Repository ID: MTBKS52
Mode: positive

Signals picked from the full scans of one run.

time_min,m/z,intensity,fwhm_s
2.27,160.077,4.4e1,5
2.27,128.954,3.7e1,17
2.27,296.114,2.7e1,3
2.27,347.182,1.5e1,5
2.28,186.958,2.0e1,11
2.30,538.084,6.1e1,4
2.32,189.119,6.2e1,3
2.34,347.081,1.7e1,2
2.36,215.133,3.8e1,8
2.37,158.001,3.1e1,11
2.38,179.046,3.4e1,6
2.40,128.956,3.5e1,4
2.42,328.182,5.5e1,3
2.44,169.048,4.0e1,2
2.44,128.953,3.6e1,6
2.46,186.952,2.3e1,4
2.49,116.074,5.1e1,3
2.49,114.973,1.5e1,5
2.54,534.179,2.6e1,4
2.54,107.052,2.4e1,4
2.55,149.061,6.5e1,3
2.55,103.059,6.1e1,3
2.55,745.313,3.2e1,5
2.58,374.185,1.6e1,3
2.59,130.969,4.9e1,47
2.59,344.067,4.8e1,3
2.59,137.060,4.8e1,3
2.59,158.004,2.9e1,12
2.60,434.132,5.8e1,4
2.60,338.086,4.2e1,4
2.60,130.011,1.4e1,8
2.62,295.122,3.3e1,3
2.64,155.029,3.6e1,4
2.65,369.984,6.8e1,4
2.65,249.117,3.5e1,3
2.65,157.133,1.8e1,4
2.65,185.122,1.5e1,4
2.66,261.031,5.1e1,3
2.66,165.051,5.3e1,4
2.66,227.099,3.4e1,2
2.67,123.048,3.2e1,3
2.70,376.158,1.3e1,4
2.71,308.079,4.3e1,3
2.71,404.124,5.1e1,4
2.71,114.974,1.4e1,9
2.72,173.127,2.4e1,3
2.73,173.133,3.5e1,4
2.73,201.115,2.3e1,4
2.74,201.118,3.0e1,3
2.74,130.013,1.5e1,4
2.74,116.075,1.5e1,6
2.75,279.120,5.5e1,3
2.75,111.021,2.0e1,4
2.77,186.956,2.2e1,7
2.77,158.080,1.8e1,4
2.77,404.131,5.5e1,4
2.79,158.077,2.0e1,3
2.81,158.006,3.3e1,7
2.85,186.961,1.9e1,5
2.87,128.955,4.0e1,22
2.87,189.117,3.9e1,4
2.87,112.958,1.5e1,4
2.89,141.962,4.1e1,5
2.89,236.139,1.4e1,2
2.91,360.194,3.8e1,2
2.91,344.172,1.8e1,4
2.93,342.193,7.6e1,3
2.93,243.126,7.6e1,3
2.93,335.097,6.9e1,3
2.93,135.101,4.8e1,3
2.94,102.021,1.5e1,4
2.95,318.153,2.2e1,2
2.96,359.215,2.0e1,2
3.00,111.985,1.5e1,5
3.01,130.011,1.7e1,2
3.06,206.038,2.9e1,3
3.09,253.109,6.8e1,3
3.13,265.147,8.1e1,3
3.13,116.072,1.8e1,11
3.15,128.954,4.4e1,42
3.17,130.968,4.9e1,15
3.20,146.060,5.9e1,2
3.20,190.078,2.6e1,3
3.22,207.061,4.2e1,4
3.22,140.048,2.5e1,2
3.22,165.055,2.3e1,3
3.23,353.065,5.6e1,2
3.25,237.114,5.8e1,3
3.25,130.967,4.5e1,4
3.26,599.098,3.0e1,5
3.26,186.954,2.5e1,9
3.26,102.018,1.6e1,7
3.27,130.970,4.5e1,8
3.30,339.079,2.0e1,4
3.32,441.068,2.2e1,3
3.32,171.064,4.0e1,3
3.35,757.151,7.4e1,3
3.35,209.154,1.9e1,4
3.35,222.109,1.6e1,4
3.36,727.156,1.6e1,4
3.39,743.154,3.1e1,4
3.39,524.696,1.5e1,3
3.40,130.968,4.6e1,5
3.40,186.958,3.2e1,4
3.40,130.012,1.4e1,4
3.41,128.950,3.5e1,5
3.43,259.103,4.6e1,6
3.43,341.120,3.9e1,3
3.43,147.047,3.1e1,5
3.43,295.150,2.9e1,2
3.45,112.021,1.4e1,13
3.47,360.201,1.9e1,3
3.48,227.175,1.9e1,2
3.50,583.124,5.1e1,2
3.51,374.215,4.4e1,4
3.51,186.953,2.3e1,4
3.51,344.158,1.9e1,4
3.52,371.125,1.8e1,2
3.53,259.097,3.6e1,5
3.53,457.084,6.0e1,3
3.53,158.005,3.5e1,8
3.55,163.098,7.2e1,2
3.55,117.094,6.4e1,3
3.55,363.086,5.5e1,3
3.56,334.022,7.2e1,3
3.56,263.128,2.0e1,3
3.57,141.964,3.9e1,4
3.58,377.158,3.4e1,4
3.58,245.180,3.0e1,3
3.58,186.956,2.6e1,4
3.59,295.116,7.2e1,3
3.60,634.011,5.1e1,3
3.60,1216.121,4.9e1,3
3.60,1794.162,2.4e1,3
3.61,681.015,3.6e1,4
3.61,680.011,3.2e1,3
3.63,130.157,1.8e1,5
3.64,438.161,7.6e1,2
3.64,130.009,1.4e1,12
3.65,141.959,3.8e1,14
3.65,369.096,2.0e1,4
3.66,111.022,3.1e1,16
3.66,845.124,2.3e1,3
3.67,295.147,5.1e1,3
3.67,444.186,2.5e1,4
3.67,347.048,1.5e1,6
3.68,411.174,2.8e1,2
3.68,147.119,2.0e1,4
3.69,147.043,4.5e1,3
3.70,359.208,1.8e1,4
3.70,128.955,4.2e1,14
3.71,141.963,3.4e1,16
3.71,112.964,1.5e1,5
3.73,113.967,6.1e1,84
3.73,437.174,5.6e1,3
3.73,130.970,5.0e1,25
3.73,744.158,2.4e1,3
3.75,114.975,1.3e1,4
3.76,158.004,3.2e1,14
3.77,452.132,6.0e1,3
3.80,597.109,6.2e1,3
3.80,609.559,2.2e1,2
3.81,1214.090,8.0e1,6
3.81,607.554,5.0e1,2
3.81,615.102,2.4e1,2
3.81,603.082,7.8e1,4
3.81,681.019,4.3e1,6
3.81,1183.156,3.8e1,4
3.81,619.060,2.7e1,4
3.82,338.527,3.6e1,7
3.84,473.219,3.0e1,2
3.84,388.332,1.8e1,3
3.85,130.967,2.8e1,6
3.85,925.087,1.5e1,5
3.86,634.012,8.0e1,3
3.86,635.024,6.6e1,5
3.86,597.097,5.4e1,2
3.86,619.048,3.9e1,5
3.86,318.024,2.5e1,6
3.86,545.086,2.1e1,5
3.86,1218.127,1.5e1,4
3.87,1199.107,5.6e1,4
3.87,1201.106,2.0e1,2
3.88,1147.188,4.9e1,3
3.88,377.133,1.9e1,3
3.89,587.094,5.9e1,3
3.89,341.124,4.4e1,3
3.89,130.970,3.4e1,3
3.91,458.195,7.8e1,2
3.91,463.150,6.2e1,4
3.92,1229.110,3.2e1,3
3.92,611.699,6.0e1,2
3.92,1277.130,5.6e1,2
3.92,1245.152,5.1e1,2
3.92,625.099,4.1e1,4
3.92,659.097,1.5e1,4
3.93,450.087,8.0e1,3
3.93,627.117,6.0e1,6
3.93,611.841,5.9e1,3
3.93,667.038,5.5e1,3
